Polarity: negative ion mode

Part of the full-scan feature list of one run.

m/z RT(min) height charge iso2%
129.972 17.74 3.3e1 - -
604.857 17.75 3.3e1 - -
157.006 17.75 3.2e1 - -
926.203 17.75 2.8e1 - -
102.945 17.84 1.0e2 - -
122.965 17.86 9.6e1 - -
161.887 17.86 8.0e1 - -
103.919 17.89 3.7e1 - -
217.855 17.91 4.7e1 - -
567.600 17.92 4.4e1 - -
340.842 17.92 3.8e1 - -
202.900 17.92 2.9e1 - -
562.616 17.94 6.3e1 - -
144.891 17.94 5.6e1 - -
215.822 17.94 4.8e1 - -
335.764 17.94 3.4e1 - -
220.826 17.94 3.1e1 - -
783.424 17.96 4.4e1 - -
143.895 17.96 4.1e1 - -
817.397 17.96 3.4e1 - -
433.657 17.97 5.2e1 - -
216.822 17.97 5.1e1 - -
218.822 17.97 4.5e1 - -
187.882 17.97 4.1e1 - -
635.533 17.97 4.0e1 - -
739.468 17.97 3.9e1 - -
766.417 17.97 3.5e1 - -
332.757 17.97 2.9e1 - -
487.657 17.97 2.9e1 - -
148.897 17.97 2.8e1 - -
302.776 17.99 1.6e2 - -
669.527 17.99 7.0e1 - -
190.882 17.99 6.4e1 - -
710.507 17.99 5.7e1 - -
145.892 17.99 3.1e1 - -
166.887 17.99 2.8e1 - -
361.711 18.01 8.4e1 - -
435.645 18.01 6.8e1 - -
404.698 18.01 6.1e1 - -
517.604 18.01 5.9e1 - -
